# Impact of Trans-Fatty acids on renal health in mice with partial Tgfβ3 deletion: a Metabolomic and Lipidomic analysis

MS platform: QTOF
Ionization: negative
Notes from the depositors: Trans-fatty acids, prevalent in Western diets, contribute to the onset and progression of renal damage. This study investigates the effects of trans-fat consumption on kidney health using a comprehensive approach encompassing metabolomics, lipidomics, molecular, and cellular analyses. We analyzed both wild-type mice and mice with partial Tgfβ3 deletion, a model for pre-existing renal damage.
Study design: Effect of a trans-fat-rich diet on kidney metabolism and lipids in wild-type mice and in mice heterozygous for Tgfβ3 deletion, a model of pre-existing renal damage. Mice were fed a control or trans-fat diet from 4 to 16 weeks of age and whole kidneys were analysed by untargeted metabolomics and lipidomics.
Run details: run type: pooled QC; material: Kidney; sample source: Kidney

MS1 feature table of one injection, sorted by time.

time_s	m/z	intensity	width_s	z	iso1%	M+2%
1126	1003.603	2.2e3	63	-	-	-
1127	219.967	2.5e3	450	-	-	-
1128	847.666	1.6e3	5	-	-	-
1128	988.621	1.4e3	76	-	-	-
1130	146.923	1.7e3	13	-	-	-
1131	860.635	1.5e3	17	-	-	-
1131	201.896	1.0e3	149	-	-	-
1132	668.619	1.6e3	16	-	-	-
1132	61.989	1.0e3	39	-	-	-
1132	861.685	1.0e3	24	-	-	-
1133	1002.598	2.2e3	64	-	-	-
1133	1097.194	1.3e3	179	-	-	-
1135	126.936	1.2e3	62	-	-	-
1135	221.025	1.2e3	64	-	-	-
1135	798.656	1.1e3	25	-	-	-
1135	356.029	1.0e3	117	-	-	-
1136	281.985	1.3e3	35	-	-	-
1138	877.700	3.7e3	37	1	53	19
1138	371.004	1.1e3	151	-	-	-
1139	255.010	1.5e3	367	-	-	-
1141	682.591	3.5e3	14	1	59	53
1141	646.614	2.5e3	12	1	50	-
1141	774.556	1.8e3	12	1	58	93
1141	762.585	1.2e3	9	-	-	-
1141	158.000	1.0e3	71	-	-	-
1142	339.988	2.4e3	290	-	-	-
1142	913.662	1.9e3	47	-	-	-
1142	760.607	1.8e3	11	1	45	-
1142	771.483	1.7e3	10	1	54	70
1142	1128.167	1.3e3	196	-	-	-
1142	188.933	1.0e3	5	-	-	-
1143	608.038	1.4e3	406	-	-	-
1143	790.548	1.1e3	21	-	-	-
1143	859.524	1.1e3	11	-	-	-
1144	90.998	1.2e3	23	-	-	-
1145	682.056	1.4e3	350	-	-	-
1145	920.650	1.1e3	20	-	-	-
1147	1096.193	1.4e3	184	-	-	-
1147	765.623	1.2e3	22	-	-	-
1148	166.995	1.3e3	29	-	-	-
1148	828.460	1.0e3	16	-	-	-
1148	355.988	1.0e3	48	-	-	-
1148	893.086	1.0e3	8	-	-	-
1149	769.507	1.4e3	13	1	46	-
1149	860.635	1.3e3	13	-	-	-
1150	779.541	2.5e3	13	1	47	-
1150	225.916	1.4e3	320	-	-	-
1151	1127.168	1.7e3	177	-	-	-
1151	1117.140	1.4e3	193	-	-	-
1151	444.019	1.3e3	143	-	-	-
1151	180.914	1.3e3	6	-	-	-
1151	836.568	1.1e3	62	-	-	-
1152	293.987	2.7e3	292	-	-	-
1152	1102.142	1.9e3	175	-	-	-
1152	1114.148	1.8e3	170	-	-	-
1152	218.985	1.1e3	9	-	-	-
1152	98.939	1.0e3	30	-	-	-
1153	914.664	1.1e3	46	-	-	-
1154	818.068	1.1e3	155	-	-	-
1157	1100.147	1.9e3	177	-	-	-
1157	672.026	1.2e3	205	-	-	-
1158	1115.145	1.6e3	190	-	-	-
1159	68.996	1.0e3	22	-	-	-
1160	607.040	2.1e3	246	-	-	-
1160	1103.141	1.4e3	185	1	83	-
1160	96.939	9.9e2	5	-	-	-
1161	521.991	2.2e3	230	-	-	-
1161	256.934	2.0e3	228	-	-	-
1161	413.002	1.4e3	359	-	-	-
1161	123.878	1.2e3	158	-	-	-
1162	460.001	2.0e3	223	-	-	-
1162	376.950	1.3e3	60	-	-	-
1162	523.989	1.2e3	203	-	-	-
1163	329.029	1.8e3	203	-	-	-
1163	99.945	1.3e3	32	-	-	-
1163	393.172	1.2e3	53	-	-	-
1164	534.019	1.7e3	249	-	-	-
1165	299.935	3.7e3	233	-	-	-
1165	1116.141	1.9e3	179	-	-	-
1165	1101.145	1.7e3	178	-	-	-
1166	447.975	3.1e3	281	1	37	-
1166	1094.929	2.8e3	514	-	-	-
1166	596.009	1.9e3	277	1	57	-
1166	330.953	1.7e3	8	-	-	-
1166	378.919	1.3e3	130	-	-	-
1167	1112.172	1.7e3	177	-	-	-
1167	301.932	1.6e3	234	-	-	-
1168	1029.124	1.0e3	110	-	-	-
1169	954.104	1.1e3	146	-	-	-
1170	121.029	1.1e3	26	-	-	-
1170	848.682	9.8e2	23	-	-	-
1172	871.691	1.4e3	39	1	71	-
1172	666.065	1.2e3	287	-	-	-
1173	374.955	2.6e3	262	-	-	-
1173	300.936	1.1e3	27	-	-	-
1173	522.991	1.0e3	47	-	-	-
1174	329.958	1.4e3	217	-	-	-
1174	952.107	1.1e3	239	-	-	-
1175	143.938	1.0e3	7	-	-	-
1178	1124.169	2.9e3	181	-	-	-
